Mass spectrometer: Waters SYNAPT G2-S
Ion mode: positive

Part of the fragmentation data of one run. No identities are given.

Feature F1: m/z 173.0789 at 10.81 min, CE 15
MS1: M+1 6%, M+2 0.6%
148.1736 999
146.0977 728
145.0883 457
143.0740 440
133.8344 338
133.0883 237
127.8487 542
121.0767 254
115.1137 285

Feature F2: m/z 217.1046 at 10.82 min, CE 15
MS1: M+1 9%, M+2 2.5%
217.1079 785
198.0440 535
190.1599 928
177.0521 821
165.9267 678
147.0345 920
134.0697 785
120.0835 571
119.0686 999
115.0563 500

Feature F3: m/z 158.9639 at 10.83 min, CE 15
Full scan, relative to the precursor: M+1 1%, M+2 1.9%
147.0821 826
145.0795 365
134.0716 307
133.0746 339
132.0845 327
131.0711 999
122.0698 378
104.0487 423

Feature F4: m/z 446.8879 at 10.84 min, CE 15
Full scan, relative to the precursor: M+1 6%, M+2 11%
430.0764 800
403.1466 680
393.1904 640
361.8514 680
311.1215 879
279.0881 800
247.0535 838
162.1163 671
128.9520 720
106.9493 999

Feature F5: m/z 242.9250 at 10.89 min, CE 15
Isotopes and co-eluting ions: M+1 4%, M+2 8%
216.1258 302
199.0898 314
187.0982 383
175.0894 906
171.0903 232
164.1103 256
163.0840 500
158.1145 360
148.0890 360
124.0863 999

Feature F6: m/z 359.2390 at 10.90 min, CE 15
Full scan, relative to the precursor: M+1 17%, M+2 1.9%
359.2384 999
357.2664 38
345.8380 32
345.3543 48
344.0112 32
338.1023 119
332.1331 37
314.9679 66
208.9540 35
164.9317 35

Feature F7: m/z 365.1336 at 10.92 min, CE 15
307.0339 999
305.1629 666
280.8831 632
265.0901 733
254.0042 899
231.0919 999
209.1086 664
135.0126 466

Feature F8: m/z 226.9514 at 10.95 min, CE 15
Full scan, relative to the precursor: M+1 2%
215.1951 461
189.1140 673
176.1184 480
170.0791 480
162.0917 730
157.0881 538
149.1217 865
134.0987 999
133.0770 980
132.1633 480

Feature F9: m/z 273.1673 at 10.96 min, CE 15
273.1636 999
248.1113 140
215.0271 179
196.0650 179
175.0913 156
172.1000 112
135.0455 223
133.0177 168
107.0729 106
102.9076 218

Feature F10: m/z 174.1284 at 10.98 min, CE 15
161.0965 908
157.0419 999
149.1098 954
132.0829 863
131.0720 863

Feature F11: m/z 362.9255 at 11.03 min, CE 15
310.2334 617
239.1580 574
228.8413 617
227.0236 553
184.8926 999

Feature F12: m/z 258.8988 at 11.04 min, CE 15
245.1215 666
213.1364 932
202.1097 566
200.1057 633
161.0493 866
159.0916 999
134.0721 866
132.1055 700
123.0837 730
122.9213 827

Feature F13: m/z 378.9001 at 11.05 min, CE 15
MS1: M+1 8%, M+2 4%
335.1852 999
319.1681 674
311.0886 724
306.0899 575
269.9223 699
246.9984 749
186.9977 575
184.8866 924
171.0634 799
143.0835 646

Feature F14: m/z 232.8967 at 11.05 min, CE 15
220.1024 942
217.1173 942
214.1827 542
190.8628 428
178.1233 657
171.0374 400
158.0629 999
132.0812 799
109.0726 428

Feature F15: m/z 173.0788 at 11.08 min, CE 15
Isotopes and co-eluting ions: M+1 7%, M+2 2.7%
162.0671 999
161.0866 652
160.1011 877
158.0953 510
150.1032 489
146.0899 469
145.0811 469
135.0922 530
128.0610 693
121.0756 714

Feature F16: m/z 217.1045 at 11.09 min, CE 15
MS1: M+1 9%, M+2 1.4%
217.1058 999
201.8315 843
188.1151 777
177.9871 599
151.0306 955
142.0770 910
133.0836 733
129.0686 755
128.0642 777
118.0659 663

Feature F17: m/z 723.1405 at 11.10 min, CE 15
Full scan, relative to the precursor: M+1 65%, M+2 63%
554.6282 828
517.1195 755
492.2826 731
418.7321 779
413.7897 707
324.1204 682
189.0494 682
162.8872 707
140.0674 731
117.1099 999

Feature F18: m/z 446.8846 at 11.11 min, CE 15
428.8127 588
428.7907 370
407.3107 287
403.1903 506
400.1636 260
380.3564 260
344.1491 246
341.0181 999
271.2582 410
188.9889 315

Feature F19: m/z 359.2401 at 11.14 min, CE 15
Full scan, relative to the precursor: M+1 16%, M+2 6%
359.2432 276
359.2360 999
334.9951 136
273.1751 73
270.0986 79
262.8616 82
226.9477 101
225.0522 92
133.9633 98
119.0844 73

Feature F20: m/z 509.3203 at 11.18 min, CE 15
470.3275 644
441.2961 483
436.2047 999
398.8051 612
383.9409 934
373.1640 644
247.9405 644
242.8499 612
220.0345 805
174.9415 612

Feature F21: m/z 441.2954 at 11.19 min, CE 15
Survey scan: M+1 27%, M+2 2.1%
441.2952 999
401.3370 57
376.1144 98
327.2198 57
239.0297 89
222.9716 71
207.0231 89
184.8907 83
151.1118 63
131.0841 205

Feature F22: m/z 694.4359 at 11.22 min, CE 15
694.4299 999
681.9743 239
665.4432 349
650.9133 229
631.3018 274
607.0948 259
473.9256 249
311.2928 514
292.7693 269
280.1911 309

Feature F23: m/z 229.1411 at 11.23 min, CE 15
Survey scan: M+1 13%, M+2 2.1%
229.1401 999
188.0921 499
181.0318 951
176.1196 541
175.1288 619
175.1000 500
168.1345 690
143.0606 476
132.0804 523
132.0556 547

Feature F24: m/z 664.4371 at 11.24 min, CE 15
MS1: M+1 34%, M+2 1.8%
664.4390 999
593.3387 28
477.1203 31
439.8583 43
401.0887 43
376.9529 35
200.8693 28
174.9424 30
158.9630 49
106.9500 44

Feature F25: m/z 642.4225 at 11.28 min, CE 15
642.4157 999
631.9160 82
599.8461 64
576.7094 66
569.8149 98
469.3434 69
449.8953 98
286.9492 87
216.8402 71
150.9757 67

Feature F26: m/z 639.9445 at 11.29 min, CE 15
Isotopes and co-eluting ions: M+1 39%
635.7441 763
606.3837 949
600.6331 618
599.3858 599
573.3757 636
278.0640 818
232.9009 927
184.8868 599
158.9649 799
106.9522 999

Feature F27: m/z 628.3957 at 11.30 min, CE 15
628.4047 320
628.3933 999
598.3951 128
587.0551 125
541.3851 170
469.9258 176
421.2307 107
225.0387 122
218.9140 113
189.0488 119

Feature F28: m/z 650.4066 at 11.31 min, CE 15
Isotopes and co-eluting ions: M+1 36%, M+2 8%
598.8926 518
412.8671 535
373.1339 820
301.2125 553
242.9244 642
227.0153 767
200.8607 714
184.8871 571
174.9386 999
106.9501 892

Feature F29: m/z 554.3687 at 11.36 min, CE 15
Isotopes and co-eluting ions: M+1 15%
554.3724 999
532.2175 30
531.2854 30
529.8701 20
522.2625 21
415.6989 22
405.2202 24
394.1475 26
214.0102 19
195.9506 31

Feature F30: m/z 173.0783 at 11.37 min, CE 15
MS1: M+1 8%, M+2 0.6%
160.0992 718
154.8294 468
134.0722 718
133.0647 468
131.0752 500
130.0636 999
119.0739 843
118.0421 500
108.0047 554
102.0246 468

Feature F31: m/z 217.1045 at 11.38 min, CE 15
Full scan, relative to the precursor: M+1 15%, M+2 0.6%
187.1279 577
176.1216 488
162.1133 644
160.0883 621
159.0933 488
148.0857 710
131.0717 466
130.0650 999
128.0625 975
121.0818 753

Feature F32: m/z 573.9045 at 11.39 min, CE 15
526.9394 999
504.1902 459
497.5231 426
365.1114 377
353.0688 459
345.1271 639
311.0838 475
234.8949 425
166.9491 819
107.9675 802

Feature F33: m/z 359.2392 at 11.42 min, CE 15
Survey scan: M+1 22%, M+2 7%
359.2390 999
350.0003 61
338.6653 48
318.0812 39
275.1542 53
244.0771 37
223.9800 39
187.0444 41
163.1243 37
133.0846 38

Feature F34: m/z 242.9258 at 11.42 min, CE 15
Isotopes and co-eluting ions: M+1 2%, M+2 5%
230.1501 463
216.1385 463
212.0962 999
189.1137 376
186.1010 449
177.0454 362
160.1112 579
145.0904 478
129.0726 391
123.0900 420

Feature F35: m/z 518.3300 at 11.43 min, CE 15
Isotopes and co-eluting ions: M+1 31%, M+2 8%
503.2829 536
351.1580 560
294.1693 634
232.8139 634
222.9061 439
189.9906 463
184.9846 585
184.9599 999
154.0842 731
132.9887 536

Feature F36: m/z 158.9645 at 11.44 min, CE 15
143.0735 288
139.8368 325
131.0889 307
116.0480 288
115.0541 999

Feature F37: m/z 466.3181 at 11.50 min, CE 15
466.3142 403
451.4630 999
437.2160 260
429.1835 190
356.2382 260
324.9707 310
281.0748 220
264.0363 230
249.0972 190
142.9393 190

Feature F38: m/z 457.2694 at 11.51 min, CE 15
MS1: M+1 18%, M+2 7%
457.2711 394
349.2321 815
304.9667 394
257.0159 421
253.0060 999
238.8852 631
231.1242 500
207.0323 500
185.8925 950
185.8867 433

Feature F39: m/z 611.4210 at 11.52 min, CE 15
611.4235 999
579.2726 119
479.3223 51
355.0670 53
344.8772 46
342.9705 48
281.1225 48
281.0384 53
268.8523 43
267.0005 59

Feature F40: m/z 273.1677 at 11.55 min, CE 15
273.1714 999
273.1644 638
267.9655 378
266.9156 441
257.9892 897
231.1096 236
230.0036 378
191.0848 803
148.0851 582
145.0858 252

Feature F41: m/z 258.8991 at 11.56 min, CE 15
241.2686 370
232.1133 500
196.1094 370
188.1459 418
187.1848 338
186.1040 999
171.0662 693
163.0510 387
136.1018 365
135.0768 500

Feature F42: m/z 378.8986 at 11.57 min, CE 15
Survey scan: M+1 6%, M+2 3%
320.3559 432
293.0271 999
265.8624 891
254.9233 594
245.1136 621
215.1246 783
202.9414 675
195.9929 540
128.9162 459
119.0842 918

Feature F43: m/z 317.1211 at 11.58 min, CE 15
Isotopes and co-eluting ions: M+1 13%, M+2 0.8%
317.1185 674
278.1408 771
259.1482 970
234.1352 999
233.1614 599
198.0896 771
192.0679 714
185.0922 714
176.8761 970
135.0059 856

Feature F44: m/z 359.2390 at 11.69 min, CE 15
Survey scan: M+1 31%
359.2405 999
350.2656 83
336.2722 77
332.1489 118
332.0648 74
296.0540 131
270.1698 61
185.1152 118
141.9146 90
119.0843 102

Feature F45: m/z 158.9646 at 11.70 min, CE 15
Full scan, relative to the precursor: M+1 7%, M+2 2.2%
146.0812 999
143.0713 340
136.0253 378
130.0666 908
123.0779 340
121.0746 340
120.0990 409
118.0658 840
117.0541 545

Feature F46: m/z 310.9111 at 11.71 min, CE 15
268.2590 411
255.1558 220
253.1705 470
242.0960 250
240.2348 999
167.0853 852
148.0250 279
142.0647 250
111.0420 455
105.0697 397

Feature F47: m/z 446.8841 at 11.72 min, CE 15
336.6931 517
333.9119 815
227.2077 358
226.9509 338
213.0071 378
174.9349 457
170.9362 437
135.0000 437
106.9554 500
106.9506 999

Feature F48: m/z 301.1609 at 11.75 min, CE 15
275.1889 365
216.1675 577
214.1572 442
214.1143 577
202.1588 999
191.9724 379
186.9457 423
162.0770 500
136.0762 591
131.0751 883

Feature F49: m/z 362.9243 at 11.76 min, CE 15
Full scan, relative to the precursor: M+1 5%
322.2651 589
289.1659 768
239.0701 768
236.1174 768
218.0719 999
169.0921 359

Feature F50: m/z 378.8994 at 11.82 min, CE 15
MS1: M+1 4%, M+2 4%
311.0293 677
294.8620 902
279.2016 612
233.1089 806
226.9903 935
184.9589 580
164.0837 677
144.1808 573
137.0621 774
114.8906 999

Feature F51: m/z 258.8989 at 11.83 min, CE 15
244.1755 442
241.7641 558
204.0869 442
188.1309 628
188.1208 465
174.1274 581
174.1037 534
162.0882 581
141.8532 442
117.0705 999

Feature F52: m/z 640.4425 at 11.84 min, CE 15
640.4410 999
615.3116 63
611.4097 53
543.8127 55
518.2234 55
311.2936 74
283.2652 55
258.8991 51
184.8721 58
106.9510 79

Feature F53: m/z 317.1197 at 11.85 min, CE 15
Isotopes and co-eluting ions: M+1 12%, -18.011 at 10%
317.1238 999
276.1315 171
233.0928 308
188.9847 262
184.8910 388
180.0795 194
167.9660 479
137.9215 365
132.1017 183
105.0712 171

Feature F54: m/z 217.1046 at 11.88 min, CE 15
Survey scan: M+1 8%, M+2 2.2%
202.1295 526
199.0737 368
192.0828 456
191.9926 614
164.1174 368
160.0883 806
154.1223 508
145.0745 490
143.0495 438
122.1408 999

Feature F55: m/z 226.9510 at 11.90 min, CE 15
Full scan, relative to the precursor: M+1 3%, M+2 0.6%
214.0551 446
187.1220 999
172.8097 298
167.0710 786
160.0968 808
159.0901 383
144.0575 505
134.0961 340
115.0538 298

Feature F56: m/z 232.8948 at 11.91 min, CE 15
192.1514 794
177.1825 563
176.1411 512
173.1061 487
165.0562 487
161.1047 999
156.0168 538
148.0904 948
134.1001 897
132.0577 922

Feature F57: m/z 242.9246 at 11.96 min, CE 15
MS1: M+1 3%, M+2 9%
197.0438 739
172.1078 553
172.1018 475
168.0837 760
168.0691 608
156.0819 608
148.0884 630
136.1094 608
136.0863 456
118.0762 999

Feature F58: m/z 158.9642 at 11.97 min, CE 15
147.0792 372
143.0729 999
141.0587 372
132.0829 353

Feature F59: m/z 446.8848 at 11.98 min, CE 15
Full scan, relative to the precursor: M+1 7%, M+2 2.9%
417.0284 999
293.1704 729
242.9275 380
227.0251 396
184.8888 301
174.9351 396
158.9649 313
157.9906 444
108.9581 301
106.9510 807

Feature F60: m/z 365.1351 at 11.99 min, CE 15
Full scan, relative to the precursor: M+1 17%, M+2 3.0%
365.1342 992
326.2307 999
257.2881 575
225.9898 515

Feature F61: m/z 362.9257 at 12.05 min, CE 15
346.9767 791
323.1139 999
280.1545 999
253.0476 666
240.2366 791
217.1128 958
209.1312 625
196.1353 625
193.0094 625
182.0686 958

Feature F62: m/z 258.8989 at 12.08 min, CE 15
225.2051 810
219.7881 864
203.1561 837
189.1396 751
174.0945 837
172.9525 756
136.0507 810
133.0766 972
126.0669 999
117.0563 945

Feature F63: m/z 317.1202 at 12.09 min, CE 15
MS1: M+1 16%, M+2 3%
317.1223 797
280.1981 303
279.0957 683
274.1583 341
271.1550 392
249.0362 544
236.1206 999
205.9663 329
134.1095 253
130.9700 416

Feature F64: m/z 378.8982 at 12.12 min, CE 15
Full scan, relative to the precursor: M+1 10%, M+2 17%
362.9897 783
313.1079 540
290.1256 756
273.2186 405
227.0003 810
197.1058 999
184.9817 594
160.1132 594
142.0777 459
135.1067 432

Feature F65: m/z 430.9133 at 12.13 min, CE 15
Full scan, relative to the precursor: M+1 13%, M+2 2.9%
387.2152 764
349.0395 940
312.2986 999
271.9961 882
236.0871 676
226.9568 705
206.1529 940
170.9429 999
158.9666 907
158.9593 944

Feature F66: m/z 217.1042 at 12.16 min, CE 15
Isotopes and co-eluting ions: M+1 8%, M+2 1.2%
217.1069 471
202.1358 396
201.1226 434
178.1575 735
177.1431 999
172.0873 377
149.1035 603
137.1107 679
134.0974 961
131.0845 358

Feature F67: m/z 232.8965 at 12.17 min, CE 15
224.8158 579
220.0796 599
217.0875 480
206.1138 579
198.1319 999
196.0811 380
176.1405 719
145.0898 480
136.0896 440
131.0701 400

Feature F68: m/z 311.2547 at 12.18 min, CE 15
311.2543 486
293.0571 432
292.1804 918
185.0560 756
180.0948 484
175.0363 702
169.0822 615
147.8673 405
147.1033 916
132.0655 999

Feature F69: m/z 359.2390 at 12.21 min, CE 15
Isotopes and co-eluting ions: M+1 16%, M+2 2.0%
359.2395 999
316.1250 40
266.2156 39
263.8325 49
223.2032 37
217.0827 51
204.1532 34
190.9631 31
144.9763 59
120.0834 31

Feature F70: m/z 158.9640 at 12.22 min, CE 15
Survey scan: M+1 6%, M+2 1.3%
144.0773 355
142.0547 444
130.0686 555
130.0636 999
117.0610 400
116.0512 842
115.0548 511
103.0561 422

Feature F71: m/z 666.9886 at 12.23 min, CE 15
662.6638 326
623.9478 404
414.1940 999
344.8435 281
311.2913 354
242.9286 707
232.8969 348
174.9402 258
135.0012 270
124.9258 382

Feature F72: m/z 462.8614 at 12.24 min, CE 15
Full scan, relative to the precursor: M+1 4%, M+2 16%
377.1916 358
357.1505 656
277.0753 358
266.1302 283
250.8949 312
221.0956 432
200.8619 253
190.9091 268
123.0073 358
122.9267 999

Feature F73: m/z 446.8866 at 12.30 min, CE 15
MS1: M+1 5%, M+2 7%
427.7262 355
404.7014 466
336.1406 910
311.3226 355
190.0438 355
185.8864 419
176.9354 355
174.9418 644
147.0901 355
106.9511 999

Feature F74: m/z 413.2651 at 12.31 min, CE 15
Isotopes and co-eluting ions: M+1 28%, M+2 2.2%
404.2835 577
357.1461 999
327.1759 377
313.0729 821
290.2482 511
283.8895 422
216.8395 733
216.2383 422
105.9588 621

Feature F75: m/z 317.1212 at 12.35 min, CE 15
317.1217 999
296.3268 206
289.1287 198
279.0745 129
266.2574 244
260.1547 449
179.1037 152
175.9819 221
158.0787 160
150.0990 297

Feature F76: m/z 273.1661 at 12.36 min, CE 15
273.1673 999
223.9768 298
214.1136 251
180.0749 251
177.1330 263
132.0809 263
119.0606 263
108.0788 322
107.0497 478
104.0476 501

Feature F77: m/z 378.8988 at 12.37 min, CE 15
375.3994 833
333.1391 785
331.1035 999
250.0382 833
242.8502 523
227.0878 904
224.0315 523
211.8767 809
174.9380 619
106.0556 738

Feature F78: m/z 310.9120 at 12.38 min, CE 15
296.1668 969
293.1860 575
228.1789 848
213.0657 605
194.9513 636
186.9153 999
177.0153 666
166.1226 726
161.1036 726
160.1108 908

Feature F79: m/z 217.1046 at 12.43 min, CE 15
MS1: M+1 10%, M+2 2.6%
217.1015 431
201.1388 402
199.1328 282
176.1212 565
164.0924 250
150.0902 206
150.0520 250
143.0760 304
133.0731 239
115.0573 999

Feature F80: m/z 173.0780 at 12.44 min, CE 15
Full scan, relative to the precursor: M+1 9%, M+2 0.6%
160.0891 823
159.1037 901
149.0821 431
147.0927 470
146.0968 767
146.0929 513
136.0458 607
130.0636 392
129.0710 999
119.0628 351

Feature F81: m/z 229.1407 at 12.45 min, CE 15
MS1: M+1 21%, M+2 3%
229.1398 901
198.0888 901
173.1157 666
172.0888 509
170.0953 548
158.0935 999
146.0952 705
127.0553 466
123.0818 627
109.0519 504

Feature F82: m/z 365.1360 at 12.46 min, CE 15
365.1379 999
338.1569 248
325.3311 265
238.2563 530
220.9395 364
184.8865 248
173.0324 480
112.9586 248
110.0988 480

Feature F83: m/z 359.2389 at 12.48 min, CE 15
359.2403 999
341.8256 68
323.1178 78
322.8642 47
257.8029 55
254.1734 60
229.0028 60
199.9911 91
166.1113 54
159.9250 57

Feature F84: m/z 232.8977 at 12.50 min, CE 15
210.1050 476
205.0598 569
203.9981 521
191.0608 461
190.0995 446
176.1077 461
174.1283 999
161.0918 799
159.1053 584
112.0970 503

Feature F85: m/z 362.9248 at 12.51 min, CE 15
362.9272 729
344.1488 702
335.2302 513
291.2508 783
262.1426 999
257.7408 594
250.1261 729
228.9100 837
163.0721 621
146.1660 972

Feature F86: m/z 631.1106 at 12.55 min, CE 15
631.1123 999
580.8304 192
580.5767 183
476.2773 188
276.2546 229
241.2153 229
232.8948 238
183.9649 229
139.9138 270
124.9226 165

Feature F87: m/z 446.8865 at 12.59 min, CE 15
401.2572 340
332.0961 263
326.9665 355
183.0656 294
174.9350 541
171.1012 263
150.0277 417
136.0863 649
107.9691 402
106.9507 999

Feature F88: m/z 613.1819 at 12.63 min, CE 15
357.0661 999
356.0705 446
283.0478 216
282.0529 290
281.0505 212
269.9992 295
268.9993 592
266.9970 590
222.0848 206
221.0832 295

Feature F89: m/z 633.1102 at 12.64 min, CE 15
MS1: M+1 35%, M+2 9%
633.1067 999
604.5195 155
563.3293 155
499.2160 132
488.7492 217
483.0011 165
333.6746 137
226.9476 254
163.9724 179
158.9637 151

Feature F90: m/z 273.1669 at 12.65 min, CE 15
273.1672 999
258.1626 179
235.1323 87
233.1729 109
227.1314 84
217.1679 84
214.0933 84
196.1050 87
174.9926 102
148.1029 109

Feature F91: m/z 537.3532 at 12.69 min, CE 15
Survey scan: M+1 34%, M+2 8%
518.7357 531
508.3599 574
483.3519 872
353.0664 723
311.7632 595
282.0595 643
267.0218 701
200.8660 999
196.9638 531
159.9472 657

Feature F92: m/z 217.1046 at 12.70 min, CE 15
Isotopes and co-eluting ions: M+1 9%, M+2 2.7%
217.1069 999
186.1185 459
177.0464 464
176.1195 344
174.1263 573
148.1200 377
147.1375 557
143.0741 426
140.0503 475
105.0686 524

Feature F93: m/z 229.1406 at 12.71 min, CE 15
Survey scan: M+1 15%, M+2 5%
214.1541 457
212.1174 338
186.1194 999
173.0897 338
154.0680 338
148.0829 628
146.0820 467
133.0756 467
131.0620 628
125.0895 338

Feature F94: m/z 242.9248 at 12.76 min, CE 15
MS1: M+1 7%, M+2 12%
195.8417 274
188.1074 306
171.0698 500
169.1853 387
164.0790 660
155.0623 790
147.0899 306
131.0606 274
124.0849 999
109.0771 322

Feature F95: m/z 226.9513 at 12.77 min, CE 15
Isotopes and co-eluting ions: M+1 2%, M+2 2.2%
203.1293 770
187.0979 707
160.0827 832
158.0808 395
148.0843 500
134.0974 999
118.9629 523
109.0771 478
108.0455 475
106.0666 811

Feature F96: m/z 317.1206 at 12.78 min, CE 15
317.1200 999
304.1426 508
275.1094 396
207.0783 190
184.8816 241
182.8947 207
174.0420 181
145.1075 190
119.9746 224
111.0810 198

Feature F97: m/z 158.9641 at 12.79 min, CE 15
157.0910 663
156.0410 440
148.0378 663
146.0739 999
146.0687 666
117.0605 525
115.0569 553
115.0432 580

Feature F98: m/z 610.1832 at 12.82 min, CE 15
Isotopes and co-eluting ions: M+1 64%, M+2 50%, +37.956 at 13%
400.9832 450
357.0667 304
355.0686 999
311.2891 277
294.7036 502
268.1911 282
266.9977 350
221.0880 394
221.0835 538
147.0638 555

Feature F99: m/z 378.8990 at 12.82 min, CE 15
307.2393 999
257.1403 357
255.0627 619
253.1015 785
247.1595 500
245.0374 666
204.1106 785
191.1797 642
166.8359 380
164.8522 357

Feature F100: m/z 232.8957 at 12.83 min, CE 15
193.1947 783
190.1579 729
177.1220 756
177.0691 756
174.1305 702
145.0639 999
132.0829 675
121.0766 513
118.0706 619
115.0557 648

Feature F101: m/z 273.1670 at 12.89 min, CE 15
273.1635 999
227.1323 276
227.0859 381
216.1033 315
197.0810 276
193.0729 420
161.0833 762
160.1050 263
128.0607 328
106.0661 355

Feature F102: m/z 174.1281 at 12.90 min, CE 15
174.1268 999
144.0821 532
130.0674 311
130.0486 208
118.0630 195
117.0587 256
111.0942 221
107.0551 296
104.0486 229

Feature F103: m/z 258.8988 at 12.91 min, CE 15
232.1463 825
225.1477 673
201.1396 890
200.1435 586
192.1735 413
179.1223 999
177.1149 478
145.0745 586
134.0969 521
134.0232 803

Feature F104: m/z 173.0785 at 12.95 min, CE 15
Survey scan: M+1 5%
158.0952 431
158.0897 353
157.0886 450
147.0925 450
144.0816 529
143.0731 960
134.0722 999
117.0233 509
110.0860 386
110.0241 764

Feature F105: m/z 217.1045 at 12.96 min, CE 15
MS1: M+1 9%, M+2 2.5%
217.1042 959
202.0911 500
189.1482 639
189.0505 639
176.1222 440
160.0801 440
156.0424 420
144.0821 420
131.1616 579
120.0793 999

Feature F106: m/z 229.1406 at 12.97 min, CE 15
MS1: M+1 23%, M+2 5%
203.0491 413
190.0242 391
184.8914 999
175.1231 630
174.1320 413
157.0767 348
149.0848 427
134.0922 478
134.0594 348
116.0718 565

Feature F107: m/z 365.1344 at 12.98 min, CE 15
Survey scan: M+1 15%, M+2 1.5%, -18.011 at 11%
365.1390 999
279.0470 247
277.1444 285
265.2473 323
249.0509 333
231.0611 295
213.0097 200
212.0058 238
161.1302 181
105.0721 181

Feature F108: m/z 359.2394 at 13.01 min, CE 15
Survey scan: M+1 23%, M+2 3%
359.2378 999
357.3166 46
346.3867 46
329.9845 105
324.9896 46
230.0793 75
197.1012 59
182.0980 77
123.0328 41
119.0868 93

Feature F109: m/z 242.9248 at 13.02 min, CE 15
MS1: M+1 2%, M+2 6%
227.1059 422
213.1032 466
200.1092 422
185.1083 733
175.1032 688
162.0745 354
150.1300 999
145.0762 599
127.1193 353
124.0883 837

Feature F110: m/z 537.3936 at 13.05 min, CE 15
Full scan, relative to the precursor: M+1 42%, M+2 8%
537.3939 999
527.6221 23
520.2451 28
508.5914 45
302.9985 23
283.0413 24
150.9342 20
149.0607 19
149.0471 54
104.9914 20

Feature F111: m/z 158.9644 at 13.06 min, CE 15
146.0832 538
108.0819 999
105.0441 768

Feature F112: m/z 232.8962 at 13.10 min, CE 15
222.1832 559
218.1546 765
182.0697 530
177.1232 972
174.1294 619
162.1021 999
141.9614 912
134.0973 648
133.1167 589
121.0871 589

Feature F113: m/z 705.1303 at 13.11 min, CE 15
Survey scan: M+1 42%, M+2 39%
705.1270 999
605.6310 203
575.2108 161
554.7089 130
495.2642 248
468.4325 169
216.8365 175
134.0923 265
124.9211 118
107.9674 144

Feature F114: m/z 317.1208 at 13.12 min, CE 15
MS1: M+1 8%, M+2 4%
317.1225 999
278.1035 178
260.1070 325
259.1099 220
193.0831 168
184.9787 210
182.0782 178
175.0946 199
135.9282 283

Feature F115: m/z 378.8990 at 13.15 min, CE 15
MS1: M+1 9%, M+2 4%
358.8542 595
347.1631 856
341.0119 428
282.1734 999
243.2633 523
234.0471 761
217.2252 404
137.0774 686
135.0760 380
107.9660 734

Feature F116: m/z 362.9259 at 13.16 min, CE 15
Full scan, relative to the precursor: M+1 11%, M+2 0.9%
324.9926 777
321.1485 376
309.1679 533
226.9464 333
205.0096 555
197.1363 400
157.9978 999
131.0851 311

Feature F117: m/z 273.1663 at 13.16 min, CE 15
273.1650 999
216.1254 226
190.1006 185
187.1203 293
185.1035 152
180.0802 240
175.1154 186
175.0989 226
145.0745 180
132.0708 153

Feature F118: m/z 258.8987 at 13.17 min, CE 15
224.9930 452
220.1761 476
217.1112 404
216.1322 619
214.1281 761
179.8139 452
145.0904 566
145.0772 714
133.0895 999
107.0607 380
